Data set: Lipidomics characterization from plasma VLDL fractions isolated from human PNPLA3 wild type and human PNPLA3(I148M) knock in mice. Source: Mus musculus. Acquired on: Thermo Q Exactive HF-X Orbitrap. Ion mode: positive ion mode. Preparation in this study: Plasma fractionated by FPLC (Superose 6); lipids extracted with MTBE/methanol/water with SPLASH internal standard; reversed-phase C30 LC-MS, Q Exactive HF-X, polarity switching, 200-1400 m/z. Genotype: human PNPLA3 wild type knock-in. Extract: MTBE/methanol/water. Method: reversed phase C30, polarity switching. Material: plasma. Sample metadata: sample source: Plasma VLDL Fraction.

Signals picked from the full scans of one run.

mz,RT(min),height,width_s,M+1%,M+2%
255.106,1.04,3.8e5,12,-,-
216.923,1.04,3.0e5,10,-,-
245.100,1.04,2.2e5,7,-,-
345.152,1.06,4.1e5,10,16,-
200.089,1.06,2.6e5,10,-,-
245.136,1.06,2.5e5,12,-,-
296.170,1.06,2.5e5,11,-,-
201.093,1.06,2.4e5,8,-,-
472.275,1.06,2.2e5,10,-,-
215.089,1.06,2.1e5,9,-,-
516.302,1.06,2.0e5,10,-,-
560.328,1.06,1.9e5,8,-,-
428.249,1.06,1.8e5,11,-,-
561.252,1.06,1.6e5,10,-,-
240.181,1.06,1.6e5,20,-,-
231.084,1.06,1.6e5,13,-,-
389.178,1.06,1.5e5,10,-,-
215.079,1.06,1.5e5,13,-,-
239.112,1.07,8.6e5,12,-,-
213.110,1.07,3.9e5,13,-,-
251.125,1.07,3.8e5,12,-,-
231.120,1.07,3.6e5,12,-,-
257.100,1.07,2.8e5,8,-,-
275.146,1.07,2.5e5,11,-,-
235.094,1.07,2.4e5,12,-,-
201.110,1.07,2.4e5,10,-,-
216.067,1.07,2.2e5,10,-,-
290.211,1.07,1.7e5,17,-,-
252.144,1.07,1.5e5,20,-,-
265.105,1.07,1.5e5,11,-,-
243.120,1.08,4.5e5,11,-,-
586.343,1.08,2.0e5,7,-,-
229.105,1.08,1.6e5,13,-,-
353.222,1.10,3.3e5,8,-,-
542.318,1.10,2.1e5,8,-,-
209.101,1.11,3.7e5,12,-,-
329.193,1.11,1.8e5,13,-,-
255.120,1.11,1.8e5,9,-,-
259.152,1.11,1.8e5,12,-,-
329.157,1.11,1.7e5,12,-,-
216.129,1.13,3.1e5,10,-,-
265.141,1.13,3.0e5,11,22,-
283.152,1.13,2.3e5,12,-,-
325.162,1.13,2.1e5,14,-,-
307.151,1.13,2.1e5,12,-,-
295.152,1.13,2.0e5,20,-,-
311.146,1.13,1.8e5,13,-,-
210.170,1.13,1.7e5,12,-,-
271.115,1.13,1.7e5,10,-,-
202.144,1.13,1.6e5,20,-,-
315.178,1.14,7.4e5,12,-,-
252.181,1.14,6.6e5,11,-,-
269.136,1.14,4.4e5,11,-,-
285.131,1.14,3.4e5,16,-,-
230.175,1.14,2.5e5,11,-,-
331.208,1.14,2.0e5,11,-,-
323.146,1.14,1.7e5,12,-,-
259.094,1.14,1.7e5,19,-,-
302.196,1.14,1.7e5,17,-,-
222.147,1.14,1.5e5,11,-,-
301.162,1.16,1.7e5,12,-,-
216.196,1.17,2.9e5,11,-,-
266.173,1.17,2.3e5,11,-,-
313.162,1.17,1.7e5,12,-,-
297.167,1.17,1.7e5,13,-,-
308.207,1.17,1.5e5,11,-,-
235.154,1.19,7.3e5,11,-,-
232.154,1.19,6.4e5,10,-,-
239.128,1.19,5.7e5,12,14,-
365.192,1.19,4.3e5,10,-,-
315.084,1.19,4.1e5,9,-,-
267.157,1.19,3.1e5,12,-,-
280.212,1.19,2.6e5,11,-,-
318.191,1.19,2.5e5,9,-,-
281.173,1.19,2.0e5,13,-,-
321.166,1.19,1.8e5,11,-,-
287.183,1.19,1.7e5,12,-,-
293.172,1.19,1.7e5,14,-,-
279.157,1.19,1.7e5,12,-,-
226.180,1.20,4.8e5,11,-,-
244.191,1.20,4.7e5,10,-,-
293.196,1.20,4.5e5,10,-,-
203.091,1.20,4.4e5,9,-,-
310.222,1.20,4.4e5,10,-,-
309.167,1.20,3.8e5,12,-,-
214.180,1.20,3.1e5,11,-,-
252.217,1.20,2.7e5,12,-,-
269.173,1.20,2.4e5,18,-,-
225.149,1.20,2.4e5,11,-,-
336.201,1.20,2.0e5,11,-,-
240.069,1.20,1.9e5,10,-,-
340.136,1.20,1.9e5,8,-,-
256.154,1.20,1.8e5,12,-,-
265.201,1.20,1.8e5,11,-,-
309.131,1.20,1.7e5,12,-,-
350.181,1.20,1.7e5,7,-,-
296.243,1.20,1.5e5,9,-,-
288.196,1.20,1.5e5,9,-,-
247.154,1.22,4.8e5,10,-,-
264.181,1.22,4.6e5,10,-,-
